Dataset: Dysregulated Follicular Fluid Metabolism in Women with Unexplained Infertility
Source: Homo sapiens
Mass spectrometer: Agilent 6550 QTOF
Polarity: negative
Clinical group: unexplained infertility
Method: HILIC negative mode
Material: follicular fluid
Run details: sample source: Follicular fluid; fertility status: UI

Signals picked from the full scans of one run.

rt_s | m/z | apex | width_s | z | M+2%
639 | 436.566 | 8.8e2 | 166 | - | -
639 | 255.227 | 4.9e2 | 87 | - | -
639 | 156.862 | 4.1e2 | 17 | - | -
641 | 465.565 | 8.6e2 | 124 | - | -
641 | 309.043 | 8.5e2 | 35 | - | -
641 | 473.566 | 7.7e2 | 179 | - | -
641 | 452.074 | 6.7e2 | 49 | - | -
641 | 618.293 | 5.0e2 | 49 | - | -
645 | 212.923 | 7.6e2 | 33 | - | -
645 | 321.071 | 7.5e2 | 26 | - | -
645 | 203.052 | 7.0e2 | 59 | - | -
645 | 209.023 | 5.9e2 | 32 | - | -
645 | 276.974 | 5.8e2 | 112 | - | -
645 | 518.562 | 4.9e2 | 22 | - | -
645 | 219.044 | 4.6e2 | 23 | - | -
645 | 343.103 | 4.3e2 | 22 | - | -
645 | 599.089 | 3.8e2 | 13 | - | -
648 | 458.068 | 7.4e2 | 116 | - | -
648 | 443.194 | 4.6e2 | 56 | - | -
648 | 121.026 | 3.8e2 | 14 | - | -
649 | 177.035 | 1.7e3 | 30 | - | -
649 | 526.065 | 5.7e2 | 27 | - | -
649 | 401.120 | 5.4e2 | 38 | - | -
649 | 138.856 | 4.9e2 | 34 | - | -
650 | 495.561 | 1.2e3 | 116 | - | -
650 | 180.027 | 5.0e2 | 42 | - | -
651 | 420.087 | 7.0e2 | 10 | - | -
651 | 494.563 | 6.0e2 | 47 | - | -
651 | 157.859 | 5.3e2 | 18 | - | -
651 | 408.065 | 5.1e2 | 21 | - | -
651 | 330.083 | 4.9e2 | 21 | - | -
651 | 496.056 | 4.2e2 | 14 | - | -
651 | 528.218 | 3.0e2 | 18 | - | -
656 | 429.072 | 7.3e2 | 58 | - | -
656 | 126.022 | 6.4e2 | 24 | - | -
656 | 473.173 | 6.1e2 | 16 | - | -
656 | 405.104 | 5.9e2 | 24 | - | -
656 | 332.069 | 4.4e2 | 23 | - | -
656 | 504.200 | 2.8e2 | 10 | - | -
658 | 391.090 | 1.2e3 | 114 | - | -
658 | 123.899 | 7.0e2 | 124 | - | -
658 | 339.190 | 6.9e2 | 21 | - | -
658 | 333.098 | 6.6e2 | 19 | - | -
658 | 733.013 | 3.6e2 | 23 | - | -
658 | 324.089 | 3.2e2 | 20 | - | -
658 | 460.163 | 3.1e2 | 20 | - | -
659 | 176.945 | 1.3e3 | 181 | - | -
659 | 317.021 | 9.5e2 | 45 | - | -
659 | 708.583 | 9.0e2 | 158 | - | -
659 | 458.194 | 7.5e2 | 15 | - | -
659 | 187.938 | 5.5e2 | 77 | - | -
659 | 717.090 | 4.3e2 | 25 | - | -
659 | 494.060 | 4.2e2 | 17 | - | -
659 | 405.170 | 3.8e2 | 16 | - | -
660 | 445.061 | 1.0e3 | 220 | 1 | -
660 | 437.070 | 8.2e2 | 60 | - | -
660 | 330.078 | 6.6e2 | 34 | - | -
660 | 428.065 | 5.7e2 | 16 | - | -
660 | 281.058 | 5.3e2 | 13 | - | -
660 | 459.073 | 4.7e2 | 15 | - | -
660 | 408.061 | 4.5e2 | 16 | - | -
660 | 213.965 | 3.9e2 | 16 | - | -
661 | 442.065 | 1.4e3 | 99 | 2 | -
661 | 496.063 | 5.9e2 | 37 | - | -
661 | 608.031 | 4.8e2 | 22 | - | -
661 | 469.214 | 4.6e2 | 15 | - | -
661 | 422.097 | 4.2e2 | 11 | - | -
664 | 333.102 | 9.4e2 | 52 | - | -
664 | 367.080 | 8.8e2 | 13 | - | -
664 | 154.865 | 5.4e2 | 36 | - | -
664 | 452.072 | 4.5e2 | 18 | - | -
664 | 113.020 | 4.4e2 | 13 | - | -
664 | 323.068 | 3.8e2 | 18 | - | -
664 | 339.114 | 3.4e2 | 20 | - | -
669 | 275.048 | 1.3e3 | 14 | - | -
669 | 443.087 | 1.0e3 | 54 | - | -
669 | 211.969 | 6.7e2 | 92 | - | -
669 | 277.048 | 6.7e2 | 49 | - | -
669 | 196.873 | 6.7e2 | 94 | - | -
669 | 349.082 | 5.9e2 | 54 | - | -
669 | 238.908 | 4.8e2 | 74 | - | -
669 | 488.062 | 4.6e2 | 15 | - | -
670 | 190.995 | 6.9e2 | 62 | - | -
670 | 433.168 | 6.0e2 | 46 | - | -
670 | 474.163 | 5.6e2 | 71 | - | -
670 | 260.810 | 5.5e2 | 67 | - | -
670 | 334.139 | 4.2e2 | 51 | - | -
670 | 618.066 | 3.9e2 | 49 | - | -
670 | 332.107 | 3.9e2 | 14 | - | -
670 | 475.173 | 3.4e2 | 21 | - | -
671 | 165.036 | 7.2e2 | 10 | - | -
671 | 321.068 | 6.2e2 | 23 | - | -
671 | 572.066 | 4.6e2 | 79 | - | -
671 | 404.137 | 4.6e2 | 28 | - | -
671 | 444.063 | 4.4e2 | 16 | - | -
671 | 343.024 | 3.5e2 | 20 | - | -
671 | 545.244 | 2.9e2 | 14 | - | -
672 | 267.061 | 8.8e2 | 23 | - | -
672 | 437.075 | 8.4e2 | 14 | - | -
672 | 296.027 | 7.7e2 | 15 | - | -
